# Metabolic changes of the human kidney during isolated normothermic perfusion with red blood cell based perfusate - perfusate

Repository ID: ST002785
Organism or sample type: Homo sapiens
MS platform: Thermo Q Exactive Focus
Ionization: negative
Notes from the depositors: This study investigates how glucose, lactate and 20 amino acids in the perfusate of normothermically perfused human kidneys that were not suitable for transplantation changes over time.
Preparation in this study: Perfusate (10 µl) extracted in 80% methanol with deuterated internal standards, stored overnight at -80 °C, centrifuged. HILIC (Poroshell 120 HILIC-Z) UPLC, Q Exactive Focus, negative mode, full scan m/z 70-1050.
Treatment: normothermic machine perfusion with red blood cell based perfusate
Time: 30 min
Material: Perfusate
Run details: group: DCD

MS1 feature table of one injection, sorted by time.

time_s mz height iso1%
719 136.991 4.4e4 -
720 109.041 1.4e5 -
720 128.951 6.4e4 -
720 206.942 7.0e4 -
720 119.000 4.9e4 -
721 174.907 1.7e5 -
721 294.998 7.2e4 -
721 801.816 5.8e4 -
721 290.107 4.9e4 -
721 175.007 1.7e5 -
721 253.032 6.3e4 -
721 272.063 4.4e4 -
721 159.102 1.3e5 -
721 182.093 1.0e5 -
721 96.977 5.7e4 -
721 154.966 5.3e4 -
721 125.900 3.9e4 -
722 393.856 1.2e5 -
722 171.139 1.1e5 -
722 76.979 1.0e5 -
722 193.023 6.9e4 -
722 446.027 6.6e4 -
722 350.749 1.2e5 -
722 633.843 1.0e5 -
722 157.005 7.1e4 -
722 174.012 6.7e4 -
722 166.023 5.9e4 -
722 236.971 5.0e4 -
722 103.003 9.1e4 -
722 176.935 5.9e4 -
722 111.020 5.3e4 -
723 156.895 1.7e5 -
723 138.020 9.2e4 -
723 809.803 7.9e4 -
724 797.889 5.6e4 -
724 160.893 4.9e4 -
724 916.760 7.0e4 -
724 241.217 6.5e4 -
724 154.062 4.3e4 -
724 151.040 3.7e4 -
724 117.928 3.6e4 -
725 740.801 2.0e5 -
725 721.824 1.2e5 -
725 897.783 5.3e4 -
725 347.002 4.9e4 -
725 119.070 4.2e4 -
725 394.872 3.9e4 -
725 566.839 1.3e5 -
725 306.376 1.2e5 -
725 194.410 7.0e4 -
725 235.973 2.2e5 -
726 828.781 6.5e4 -
726 171.139 9.8e4 -
727 313.355 3.1e4 -
727 445.794 3.1e4 -
727 778.756 9.1e4 -
727 671.799 5.6e4 -
727 465.041 3.6e4 -
728 414.980 1.4e5 -
728 847.759 4.2e4 -
728 135.045 3.5e4 -
728 85.999 3.3e4 -
728 120.012 3.3e4 -
728 121.039 1.4e5 -
728 350.741 6.7e4 -
728 140.011 2.1e5 -
728 152.035 5.4e4 -
728 79.957 4.2e4 -
729 652.821 1.0e5 -
729 604.794 8.2e4 -
729 199.170 7.1e4 -
729 160.968 4.9e4 -
729 214.916 2.1e5 -
729 182.094 9.7e4 -
729 621.929 6.8e4 -
729 258.944 3.8e4 -
729 432.903 3.6e4 -
729 151.040 3.5e4 -
729 174.897 2.0e5 -
729 565.843 7.6e4 -
729 131.071 6.2e4 -
729 583.818 5.5e4 -
729 119.069 5.2e4 -
729 123.989 4.8e4 -
729 675.960 7.0e4 -
729 430.832 4.6e4 -
729 294.894 3.6e4 -
729 954.714 3.1e4 -
729 75.009 3.1e4 -
730 213.916 2.4e5 -
730 125.900 5.0e4 -
730 311.168 3.8e4 -
730 640.751 1.1e5 -
730 168.050 7.5e4 -
730 143.021 4.8e4 -
730 151.051 4.5e4 -
730 311.352 3.7e4 -
731 486.854 6.4e4 -
731 290.934 5.4e4 -
731 847.759 5.2e4 -
731 139.081 3.9e4 -
731 115.007 2.9e5 -
731 290.889 2.1e5 -
731 258.918 8.2e4 -
731 157.087 7.5e4 -
731 111.947 7.0e4 -
731 177.964 6.3e4 -
731 205.159 4.3e4 -
731 584.975 3.4e4 -
731 241.012 1.0e5 -
731 160.968 6.1e4 -
731 296.873 5.4e4 -
731 370.866 3.6e4 -
731 125.024 3.4e4 -
732 342.316 6.0e4 -
732 445.794 3.9e4 -
732 398.914 3.6e4 -
732 171.006 5.2e4 -
732 154.966 4.3e4 -
732 172.958 6.7e4 -
732 196.895 6.4e4 -
732 134.865 4.6e4 -
732 236.861 4.2e4 -
732 828.780 3.2e4 -
732 624.778 3.2e4 -
732 467.047 1.6e5 -
732 481.987 8.4e4 -
732 143.071 7.0e4 -
732 501.000 6.6e4 -
732 410.845 6.2e4 -
732 136.991 5.1e4 -
732 234.378 4.4e4 -
732 116.978 3.3e4 -
732 399.837 3.3e4 -
732 117.056 3.2e4 -
733 384.055 1.9e5 -
733 445.079 8.4e4 -
733 248.889 4.8e4 -
733 560.776 4.4e4 -
733 274.931 2.3e5 -
733 276.972 9.8e4 -
733 455.080 4.9e4 -
733 139.000 4.4e4 -
733 144.973 3.6e4 -
733 428.830 2.1e5 -
733 816.711 5.8e4 -
733 452.937 4.9e4 -
733 444.796 3.6e4 -
734 408.866 1.5e5 -
734 466.787 7.6e4 -
734 597.974 6.1e4 -
734 199.170 5.6e4 -
734 290.107 4.2e4 -
734 134.894 3.8e4 -
734 273.937 1.3e5 -
734 264.961 5.6e4 -
734 186.077 4.5e4 -
734 255.971 3.4e4 -
734 269.248 3.2e4 -
734 98.972 3.1e4 -
735 194.946 1.2e5 -
735 125.899 3.1e4 -
735 123.022 1.2e5 -
735 175.006 1.2e5 -
735 446.073 7.3e4 -
735 256.966 7.0e4 -
735 192.957 2.7e5 -
735 348.845 1.1e5 -
735 139.994 8.3e4 -
735 427.835 5.6e4 -
735 224.096 5.4e4 -
735 352.943 4.8e4 -
735 430.298 4.6e4 -
735 134.865 4.2e4 -
736 212.957 1.4e5 -
736 310.934 5.1e4 -
736 177.964 4.6e4 -
736 248.973 4.2e4 -
736 312.868 1.2e5 -
736 343.820 5.0e4 -
736 562.764 5.0e4 -
736 350.746 4.2e4 -
736 252.866 3.3e4 -
736 139.975 1.4e5 -
736 187.107 9.3e4 -
736 95.986 6.3e4 -
736 678.706 4.2e4 -
737 175.004 1.0e5 -
737 294.902 7.1e4 -
737 168.050 6.7e4 -
737 501.995 6.6e4 -
737 309.900 6.2e4 -
737 181.071 5.7e4 -
737 125.900 5.6e4 -
737 482.033 4.2e4 -
737 230.913 3.1e4 -
737 250.868 1.5e5 -
737 346.856 1.4e5 -
737 386.034 6.7e4 -
737 160.968 5.5e4 -
